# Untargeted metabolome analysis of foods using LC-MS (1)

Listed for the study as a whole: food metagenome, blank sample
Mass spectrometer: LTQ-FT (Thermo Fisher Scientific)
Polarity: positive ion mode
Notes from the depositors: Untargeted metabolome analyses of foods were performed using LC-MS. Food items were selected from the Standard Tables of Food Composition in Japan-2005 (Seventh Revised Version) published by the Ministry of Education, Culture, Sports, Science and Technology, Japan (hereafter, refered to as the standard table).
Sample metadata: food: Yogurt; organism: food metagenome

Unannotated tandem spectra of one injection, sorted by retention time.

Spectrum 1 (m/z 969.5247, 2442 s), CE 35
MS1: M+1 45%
397.2308;55, 496.3076;102, 497.3980;22, 575.2823;21, 593.3247;44, 610.4078;58, 611.5039;24, 643.4306;1000, 644.3780;254, 688.4055;21, 692.3217;25, 695.4313;24, 706.2851;179, 707.4587;52, 723.4255;353, 724.4517;131, 741.8456;22, 742.5535;137, 743.5724;50, 794.5535;23, 804.7661;29, 805.4433;313, 806.4860;118, 822.5071;376, 823.5574;139, 951.4558;45, 952.4641;54

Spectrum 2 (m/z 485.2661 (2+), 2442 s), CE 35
228.1358;115, 247.1373;20, 298.8584;22, 327.1067;367, 360.2463;142, 411.7668;24, 546.2913;26, 593.3871;24, 610.3419;385, 643.3974;1000, 723.3951;135, 805.4109;46, 822.4497;244

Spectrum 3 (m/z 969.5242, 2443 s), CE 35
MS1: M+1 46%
397.2814;67, 496.3047;88, 575.3980;28, 593.3246;41, 610.5138;65, 625.4959;26, 643.4073;1000, 688.4948;33, 692.4270;23, 695.5737;21, 705.8018;44, 706.4918;138, 723.4983;394, 742.5165;184, 787.5022;22, 804.7437;32, 805.4389;366, 822.5065;431, 951.5900;54, 952.6445;32

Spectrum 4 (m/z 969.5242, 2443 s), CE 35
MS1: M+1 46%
397.2747;56, 496.3312;90, 497.4345;23, 593.4684;54, 610.4487;68, 643.3997;1000, 644.4078;297, 688.4819;34, 706.2891;170, 707.4141;41, 723.4482;380, 724.4678;116, 742.3880;146, 743.4865;55, 794.4833;28, 805.3956;302, 806.4224;129, 822.4648;383, 823.4775;154, 951.5737;48, 952.5308;58

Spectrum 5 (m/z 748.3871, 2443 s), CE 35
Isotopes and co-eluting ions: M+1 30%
231.1681;26, 275.0688;32, 292.2482;193, 326.2518;35, 328.2235;492, 386.1959;24, 393.0526;26, 404.2888;46, 421.2490;688, 437.0872;26, 439.2645;84, 457.2551;524, 518.2056;34, 589.3421;46, 599.1862;38, 600.2776;77, 617.4109;1000, 712.5633;21, 713.4804;57, 730.3935;424, 731.4132;149

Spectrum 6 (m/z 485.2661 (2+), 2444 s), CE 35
228.1203;89, 247.1113;33, 299.0268;20, 327.1424;438, 360.2665;148, 593.3845;25, 610.4493;390, 643.3997;1000, 723.4173;136, 805.4389;37, 822.4751;285

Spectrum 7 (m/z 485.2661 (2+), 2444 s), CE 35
148.0246;21, 212.9909;21, 228.1134;111, 247.1617;25, 299.0484;35, 327.1238;473, 328.1587;32, 360.1934;158, 411.6585;20, 546.3499;28, 610.3792;390, 611.3852;48, 643.3804;1000, 644.4766;159, 723.4520;120, 724.4885;23, 805.3619;37, 822.4343;246, 823.5207;45

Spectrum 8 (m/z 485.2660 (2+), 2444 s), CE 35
228.0772;93, 247.2113;28, 299.0937;21, 327.1367;417, 360.2511;157, 411.6975;34, 593.2802;27, 610.3583;381, 643.4911;1000, 723.4419;120, 805.5208;40, 822.4308;274

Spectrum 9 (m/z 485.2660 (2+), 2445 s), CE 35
148.0128;22, 228.0333;99, 247.0948;35, 327.1039;500, 328.1603;41, 360.2715;160, 411.8476;27, 593.2734;24, 610.3730;413, 611.4885;76, 643.4339;1000, 644.4691;139, 723.3837;118, 724.4606;22, 805.4130;47, 822.4158;270, 823.4688;75

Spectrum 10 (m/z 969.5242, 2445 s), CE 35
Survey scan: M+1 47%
380.1172;27, 397.3084;67, 398.2870;54, 496.3325;61, 497.4072;71, 498.3914;31, 576.4847;29, 593.3642;30, 594.3370;42, 610.6561;39, 611.4283;63, 626.3635;53, 643.3889;421, 644.3676;1000, 645.3847;403, 689.4776;43, 693.2743;28, 706.3577;50, 707.4066;157, 708.3016;122, 723.4970;138, 724.4367;430, 725.4969;221, 742.4890;54, 743.6771;146, 744.6233;71, 805.6613;111, 806.4391;319, 807.4398;245, 822.5176;112, 823.5273;412, 824.5463;326, 833.5477;39, 952.4742;51, 953.3644;106, 954.4207;33

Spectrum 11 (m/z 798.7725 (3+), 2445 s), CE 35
575.3853;63, 596.8055;20, 601.8593;28, 649.5472;55, 663.0049;31, 673.3537;80, 720.3513;50, 722.2681;25, 728.3278;1000, 729.6284;34, 732.0513;84, 734.8005;21, 744.0010;394, 910.6613;224, 932.6497;64, 959.3383;23, 973.6131;37, 993.9019;161, 1009.2363;38, 1015.9085;148, 1079.6265;105, 1080.2417;112, 1091.9263;534, 1115.4993;49, 1202.6248;23, 1462.8021;43, 1894.1268;22, 1917.3658;76, 1929.5818;54, 1954.5194;35, 1963.2228;46, 1978.9558;93, 1988.7740;24, 1992.5388;33, 1996.7047;73

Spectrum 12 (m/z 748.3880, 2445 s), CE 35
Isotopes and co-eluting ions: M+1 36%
231.0988;49, 275.1656;81, 292.2125;173, 293.2636;73, 326.1560;60, 328.1912;809, 329.2013;214, 393.1552;38, 404.3160;80, 405.3331;26, 421.1906;991, 422.1888;309, 439.2948;77, 440.3228;63, 457.2984;529, 458.2878;273, 518.2844;24, 572.4563;23, 583.6432;21, 585.1326;25, 589.3297;41, 590.3668;25, 599.3612;29, 600.2420;81, 601.3914;43, 617.3327;1000, 618.2902;809, 695.1306;27, 702.4409;29, 703.9183;80, 712.4183;65, 713.3375;89, 714.4025;77, 730.5500;546, 731.3954;439, 732.3690;145

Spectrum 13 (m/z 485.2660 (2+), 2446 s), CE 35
148.1187;21, 213.0488;20, 228.1229;82, 247.1876;29, 299.1007;26, 327.1286;494, 328.2009;30, 360.2624;171, 411.7457;25, 610.3995;389, 611.4214;70, 643.3888;1000, 644.4511;149, 723.4240;121, 724.4457;28, 805.4417;42, 822.4624;250, 823.4859;38

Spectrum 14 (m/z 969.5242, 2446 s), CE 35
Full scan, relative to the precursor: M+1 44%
397.3038;53, 398.3451;43, 496.3391;65, 497.4177;80, 576.3438;21, 593.4185;50, 594.4470;46, 610.3499;62, 611.4440;66, 626.5053;23, 643.4633;562, 644.4058;1000, 645.3889;197, 689.3577;35, 693.4471;21, 696.5117;30, 706.4041;85, 707.4035;214, 708.4152;39, 723.5540;203, 724.4900;444, 725.4317;63, 742.5432;82, 743.4803;177, 744.5047;28, 788.2712;30, 795.5068;27, 805.5700;111, 806.4379;463, 807.5188;81, 822.6416;104, 823.5096;542, 824.6219;117, 935.4557;23, 952.5176;94, 953.5473;72

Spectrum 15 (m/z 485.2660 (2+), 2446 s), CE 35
228.0939;127, 229.2698;30, 247.1973;32, 299.0786;30, 327.1172;687, 328.0908;217, 360.1891;210, 361.2509;94, 424.4323;20, 546.2780;40, 610.3638;401, 611.3746;314, 612.5137;25, 643.4195;1000, 644.4129;796, 645.3586;94, 723.4050;97, 724.4632;119, 805.3892;28, 806.4079;52, 822.5021;163, 823.4761;290, 824.5173;46

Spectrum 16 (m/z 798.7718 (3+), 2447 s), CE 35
575.3406;24, 649.6914;39, 673.2485;86, 720.2819;58, 722.5598;21, 728.3031;1000, 729.1836;32, 731.7685;39, 732.4293;34, 744.0728;399, 910.4539;133, 911.2154;108, 932.6734;65, 973.8174;33, 993.9470;133, 1009.4691;35, 1016.0358;146, 1079.9641;260, 1091.8503;482, 1092.8948;23, 1115.4204;64, 1463.8418;23, 1907.5665;41, 1943.6044;34, 1957.6642;118, 1963.2390;54, 1965.3036;94, 1966.1134;133, 1971.5490;24, 1976.7440;39, 1980.6750;111, 1981.8202;32, 1984.0209;21, 1991.6097;45, 1994.5521;36, 1996.0455;27

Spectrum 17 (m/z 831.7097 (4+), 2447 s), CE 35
790.8314;46, 813.7589;22, 816.0269;50, 987.3467;20, 1025.4226;28, 1030.3478;21, 1054.0579;34, 1092.0322;42, 1868.9474;103, 1915.9362;146, 1921.2325;92, 1922.1571;39, 1942.2213;42, 1949.1281;110, 1952.3717;1000, 1955.4205;23, 1960.1068;46, 1961.2877;74, 1962.4114;59, 1966.2955;24, 1968.0377;38, 1972.4288;21, 1976.2394;68, 1982.3246;192, 1991.3635;25, 1995.6110;58, 1997.0106;29, 1998.8302;52

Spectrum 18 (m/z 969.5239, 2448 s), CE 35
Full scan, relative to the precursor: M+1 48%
397.2438;59, 398.2532;31, 496.3574;54, 497.3511;84, 576.3595;22, 593.4197;23, 594.3200;51, 610.3766;42, 611.3702;73, 625.4376;21, 643.3926;517, 644.4018;1000, 645.4432;183, 689.2908;26, 693.3734;27, 696.4837;26, 706.3195;81, 707.3906;176, 708.4841;49, 723.5773;176, 724.4556;408, 725.4998;93, 742.4156;69, 743.4373;168, 744.4393;29, 788.4222;25, 795.5163;20, 805.6649;143, 806.4350;396, 807.5236;101, 822.6160;99, 823.5574;541, 824.4870;117, 935.4946;21, 952.5877;81, 953.4821;55

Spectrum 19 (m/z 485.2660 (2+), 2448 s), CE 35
148.0456;29, 213.0819;22, 227.9865;109, 247.1845;39, 298.8923;34, 327.1216;613, 328.1188;204, 360.1881;233, 361.3029;74, 412.0157;50, 610.3448;402, 611.3450;341, 612.4888;28, 643.3927;1000, 644.4101;805, 645.4377;65, 723.5140;109, 724.5275;140, 805.5626;26, 806.3943;41, 822.4958;184, 823.4542;274, 824.4719;26

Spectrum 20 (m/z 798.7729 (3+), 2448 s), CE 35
467.5140;29, 575.3973;74, 601.9758;34, 649.5997;48, 662.8347;28, 673.2061;128, 706.4793;26, 720.2726;74, 722.8224;24, 728.3022;1000, 729.1563;75, 732.1287;163, 744.0030;500, 744.7736;36, 781.3323;24, 910.8491;273, 932.6226;68, 973.8581;61, 993.8152;161, 1009.1809;32, 1015.7669;201, 1079.8698;239, 1091.8672;532, 1115.4688;80, 1192.7495;28, 1462.8160;24, 1940.0380;50, 1952.8676;25, 1957.4987;41, 1964.4529;48, 1967.5492;45, 1975.9597;31, 1982.2230;45, 1988.6752;66, 1991.9817;107, 1995.4706;61

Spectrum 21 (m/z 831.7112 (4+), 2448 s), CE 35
667.2893;42, 728.5289;65, 786.0907;58, 790.8179;118, 791.9648;50, 812.2305;46, 813.7059;44, 912.7740;83, 917.6760;141, 974.3162;42, 987.8469;95, 1030.4553;121, 1054.2417;91, 1091.9341;108, 1092.9072;44, 1887.3704;53, 1900.1359;63, 1907.3215;98, 1911.4950;55, 1931.6346;50, 1937.3074;46, 1943.7179;362, 1954.9275;452, 1959.7416;198, 1966.6697;1000, 1974.2098;67, 1975.4099;108, 1976.7888;63, 1980.4310;109, 1990.6682;234, 1992.8510;88, 1994.2268;71, 1995.8151;352, 1997.6788;49, 1999.1949;50, 1999.9989;44

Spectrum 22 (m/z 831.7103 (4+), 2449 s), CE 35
572.0301;196, 575.2540;99, 728.1194;112, 732.0997;161, 786.0877;106, 790.6362;1000, 917.2331;304, 917.8547;222, 931.7835;259, 987.5026;465, 1030.0093;984, 1053.8245;443, 1061.6931;200, 1091.6296;462, 1092.4736;188, 1851.5549;102, 1911.1570;154, 1921.8533;325, 1924.5844;128, 1929.7136;239, 1930.5507;130, 1932.1747;118, 1935.9310;123, 1938.0416;423, 1939.0912;164, 1943.7013;138, 1948.8051;223, 1957.8060;447, 1962.7169;160, 1964.1544;542, 1968.3561;196, 1971.6830;112, 1978.4406;237, 1981.1190;381, 1984.3401;234, 1998.3865;207

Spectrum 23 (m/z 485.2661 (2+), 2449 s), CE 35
147.9887;29, 213.2605;23, 228.0904;109, 229.0117;27, 247.1858;39, 298.9316;24, 327.1469;691, 328.1446;200, 360.2216;221, 361.3283;102, 412.0527;35, 424.2965;22, 594.4586;25, 610.3730;442, 611.3453;348, 612.4662;34, 643.4143;1000, 644.3857;910, 645.5374;58, 723.3530;77, 724.3942;112, 805.3738;30, 806.3652;53, 822.5347;178, 823.5190;322, 824.4415;37

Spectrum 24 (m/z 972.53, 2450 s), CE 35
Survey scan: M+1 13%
397.2574;40, 496.2976;61, 497.2945;79, 498.3480;70, 594.2738;56, 595.2528;63, 610.3416;46, 611.5470;69, 612.4727;52, 626.4055;38, 643.3880;287, 644.4362;826, 645.4094;1000, 646.3627;186, 690.3751;38, 706.2971;44, 707.3993;129, 708.4386;206, 709.4610;46, 723.4788;81, 724.4951;271, 725.4537;475, 726.5390;67, 743.4117;101, 744.4207;212, 796.5259;35, 805.4285;61, 806.5622;189, 807.4717;499, 808.4796;121, 822.6055;59, 823.6787;201, 824.5474;562, 825.4919;149, 953.5078;104, 954.4717;96

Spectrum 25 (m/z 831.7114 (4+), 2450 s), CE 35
733.8786;36, 787.9965;54, 813.8940;56, 972.8775;39, 1270.6287;31, 1891.1161;63, 1921.9977;33, 1928.8402;243, 1935.7909;51, 1941.1472;71, 1942.2113;91, 1943.3669;48, 1953.0328;290, 1955.9291;76, 1966.0701;189, 1967.3700;86, 1968.1810;44, 1969.2689;201, 1970.4397;196, 1971.3542;40, 1972.4426;45, 1974.1404;51, 1975.7369;385, 1977.4094;52, 1980.1409;56, 1982.6486;43, 1984.3245;111, 1987.3536;281, 1989.1349;35, 1990.2509;41, 1992.8167;33, 1994.3103;125, 1995.1754;34, 1996.1722;1000, 1998.7694;63, 1999.5035;209

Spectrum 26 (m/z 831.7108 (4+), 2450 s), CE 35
791.1743;34, 816.7056;41, 988.1008;44, 1030.2388;50, 1810.9216;64, 1881.9807;47, 1887.1322;33, 1891.4642;32, 1892.5477;83, 1896.7531;644, 1918.5238;261, 1924.0233;35, 1943.5192;149, 1951.8522;80, 1956.8806;78, 1959.8495;52, 1963.0319;45, 1965.9597;49, 1967.5736;171, 1970.1566;56, 1974.7911;42, 1975.4901;50, 1977.0784;110, 1978.1334;48, 1981.4791;100, 1982.7177;1000, 1984.2489;139, 1986.4486;31, 1988.3478;253, 1989.1097;126, 1990.4940;78, 1991.8923;62, 1997.0941;102, 1997.8669;389, 1998.9382;182, 1999.7703;47

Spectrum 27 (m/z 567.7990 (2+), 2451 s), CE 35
246.2220;83, 274.2026;45, 327.1183;166, 344.9377;60, 402.3867;727, 445.2420;67, 466.2161;68, 473.2230;131, 474.7357;152, 493.5828;117, 501.6531;48, 502.4422;999, 503.5705;37, 514.3951;71, 515.5178;262, 536.5108;101, 544.8124;803, 545.4852;903, 550.2751;544, 558.9456;1000, 602.3506;65, 620.3951;188, 662.5271;396, 715.3297;128, 716.3934;46, 733.3182;593, 734.2802;57, 790.5793;377, 801.2286;42, 861.5397;123, 889.5355;717, 890.5347;100, 948.6072;63, 1003.5546;251, 1004.6751;427, 1005.4866;55

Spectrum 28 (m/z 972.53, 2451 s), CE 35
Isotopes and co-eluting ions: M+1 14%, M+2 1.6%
397.2509;41, 398.2632;45, 496.3741;45, 497.3273;74, 498.3817;81, 594.3095;36, 611.3002;54, 612.4269;64, 643.3785;293, 644.4509;741, 645.3837;1000, 646.3878;177, 690.3450;34, 694.4318;34, 706.5339;66, 707.4341;114, 708.3923;169, 709.3446;44, 723.4461;68, 724.4387;220, 725.4882;406, 726.4591;64, 743.4683;92, 744.5020;182, 745.5397;34, 796.3896;34, 805.3735;42, 806.5879;197, 807.4611;479, 808.5023;105, 822.4672;81, 823.5846;184, 824.5352;579, 825.5231;141, 953.5747;101, 954.5078;81

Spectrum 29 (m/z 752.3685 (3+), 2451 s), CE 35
341.2422;92, 622.0753;30, 819.3284;24, 884.6644;86, 958.2910;1000, 1006.7979;93, 1945.6105;20

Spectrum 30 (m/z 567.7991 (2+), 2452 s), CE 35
228.8412;28, 246.0995;36, 327.0791;67, 345.1108;49, 402.3710;482, 445.2559;58, 465.8253;36, 473.1624;100, 474.8246;73, 484.5654;42, 493.9206;53, 502.3857;603, 505.3432;27, 515.3809;209, 536.2689;62, 537.2222;56, 545.1777;1000, 546.1732;57, 550.2383;235, 550.9456;54, 559.0184;534, 602.3024;39, 620.2949;177, 662.5222;192, 688.4198;26, 715.3989;95, 733.3766;541, 734.4274;37, 790.6380;248, 861.5015;79, 889.4993;358, 890.6308;105, 948.6585;41, 1003.6259;209, 1004.6591;282, 1005.6990;34

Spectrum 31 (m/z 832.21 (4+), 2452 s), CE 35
1835.8082;32, 1887.0608;53, 1903.5769;219, 1916.3625;100, 1923.8817;96, 1926.0533;26, 1929.4796;23, 1932.3685;96, 1938.5138;21, 1940.8646;111, 1942.3239;49, 1943.4882;41, 1946.0023;26, 1963.3344;26, 1964.8552;64, 1965.8173;31, 1969.0647;123, 1971.2926;49, 1973.9691;22, 1982.0491;39, 1982.9337;284, 1984.1312;154, 1987.5784;50, 1988.5409;1000, 1989.6575;57, 1992.3685;95, 1997.4325;166

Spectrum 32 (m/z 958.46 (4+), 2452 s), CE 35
559.2037;50, 657.3463;74, 672.4086;31, 770.3221;46, 896.8685;97, 902.6227;35, 929.4745;38, 933.8737;277, 935.4709;24, 978.2439;42, 1021.0226;309, 1052.8947;41, 1058.7053;1000, 1059.9247;24, 1195.5936;39, 1848.8563;23, 1871.6486;42, 1905.9910;29, 1913.7511;97, 1916.7487;24, 1937.0403;30, 1940.8011;60, 1948.2472;43, 1953.3235;28, 1955.4257;103, 1963.5519;29, 1966.8640;53, 1968.6886;26, 1974.5920;189, 1978.0089;58, 1980.6329;205, 1983.8757;34, 1990.1516;41, 1991.4786;46, 1995.2179;109, 1996.0861;47

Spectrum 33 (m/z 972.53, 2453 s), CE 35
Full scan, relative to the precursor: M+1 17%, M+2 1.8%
397.2480;54, 399.1558;43, 496.3317;64, 497.4171;76, 498.3697;89, 594.3981;53, 611.4263;45, 612.4326;54, 643.4600;408, 644.4279;706, 645.4612;1000, 646.4046;306, 690.3961;36, 706.3704;59, 707.3862;126, 708.3832;215, 709.5316;78, 723.5682;99, 724.5299;264, 725.4977;436, 726.4751;141, 743.4916;84, 744.5239;200, 745.5741;40, 805.4031;81, 806.4899;149, 807.4717;492, 808.5370;208, 822.4996;47, 823.5082;162, 824.5060;579, 825.6127;240, 937.4354;47, 947.6270;72, 953.4924;87, 954.5811;73

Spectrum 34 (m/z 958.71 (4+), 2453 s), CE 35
559.3051;43, 657.1723;75, 770.3810;27, 896.9448;87, 898.0743;25, 901.1158;28, 902.6520;41, 921.3629;21, 925.5155;62, 929.7298;39, 933.9788;266, 978.4332;46, 1011.6387;20, 1021.2139;308, 1058.8053;1000, 1815.4543;44, 1898.3121;30, 1904.3138;30, 1945.0964;30, 1954.8903;20, 1968.4347;23, 1971.7428;35, 1981.9885;20, 1985.4792;36, 1994.1193;30, 1998.7277;254, 1999.7958;47

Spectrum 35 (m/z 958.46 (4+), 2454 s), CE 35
559.2484;41, 657.2520;61, 770.3926;44, 812.8779;45, 900.9902;49, 925.9174;62, 929.5392;53, 933.8914;320, 978.2490;39, 1021.1518;325, 1058.7268;1000, 1081.9836;27, 1195.5156;35, 1916.1643;28, 1937.5665;71, 1942.0258;28, 1947.0056;32, 1947.9760;33, 1952.3610;44, 1953.1908;39, 1958.5813;53, 1965.2640;124, 1968.8912;89, 1969.7286;69, 1972.0251;108, 1973.2899;330, 1975.1063;27, 1975.8251;42, 1981.1271;53, 1990.5286;40, 1992.8461;78, 1995.6671;220, 1996.9636;60, 1997.9088;60, 1998.6677;177, 1999.4866;28

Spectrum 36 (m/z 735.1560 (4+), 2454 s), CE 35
648.1172;99, 665.7706;373, 684.9270;29, 688.5234;28, 702.5808;803, 703.9139;36, 707.2592;42, 716.8691;73, 751.0637;67, 821.0466;117, 858.1908;26, 863.8160;103, 864.9829;28, 882.6415;32, 887.5186;1000, 936.4893;122, 1869.7499;82, 1880.6853;29, 1912.4259;31, 1913.7435;60, 1917.7395;65, 1935.9174;73, 1949.3610;26, 1954.8932;29, 1957.5984;58, 1961.8549;143, 1966.6019;31, 1968.4299;40, 1970.0375;45, 1975.4052;38, 1978.4781;186, 1981.5023;43, 1986.7482;32, 1990.8424;58, 1994.2742;378, 1995.2273;34

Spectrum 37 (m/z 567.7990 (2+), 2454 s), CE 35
246.1360;81, 327.1511;75, 344.9379;43, 402.3935;273, 445.4055;32, 473.2247;48, 474.8450;85, 479.3840;38, 484.4993;25, 493.3349;36, 494.1166;36, 502.2775;419, 502.9211;205, 515.4760;138, 536.3905;43, 545.1904;1000, 549.7775;115, 550.4824;202, 559.0020;525, 620.3890;167, 662.4930;257, 715.2297;68, 733.3135;305, 734.3377;58, 773.5710;25, 790.5700;183, 791.7624;42, 835.6769;44, 861.6812;60, 889.5442;451, 890.6122;48, 948.8287;55, 986.6741;38, 1003.4844;106, 1004.6241;211, 1005.5388;51

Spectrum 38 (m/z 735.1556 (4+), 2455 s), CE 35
648.0237;152, 665.8053;362, 688.4529;31, 702.5455;607, 703.6937;28, 751.0374;102, 820.9952;123, 863.7929;235, 881.3953;30, 887.4402;1000, 888.4438;33, 936.5205;248, 1915.9514;49, 1920.8580;35, 1946.2728;34, 1972.0924;119, 1975.4392;26, 1976.2791;91, 1978.7037;137, 1984.2494;43, 1986.3727;36, 1990.7567;36, 1998.4650;23

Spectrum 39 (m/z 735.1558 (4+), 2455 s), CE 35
648.1159;98, 665.8820;390, 688.4588;25, 695.3568;25, 702.6161;595, 751.0488;62, 821.1247;60, 863.8266;208, 887.4968;1000, 888.5991;29, 936.6679;188, 1893.0526;23, 1957.1813;24, 1962.7301;55, 1965.5231;22, 1988.7078;20, 1993.9078;34, 1996.3715;100

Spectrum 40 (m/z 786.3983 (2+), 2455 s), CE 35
243.1404;41, 315.3614;33, 390.2108;296, 391.1761;41, 486.3144;32, 503.2159;277, 504.2172;59, 549.3642;44, 623.1192;32, 763.3547;129, 764.4064;23, 769.1639;36, 809.4471;159, 810.5214;42, 883.5027;78, 884.5208;31, 1023.5291;81, 1024.5474;27, 1069.5459;1000, 1070.5797;436, 1182.5762;174, 1183.6829;93, 1186.4939;46, 1240.6232;37, 1257.5786;134, 1258.5277;78, 1329.7079;167, 1330.7413;101, 1385.5719;214, 1386.6302;126
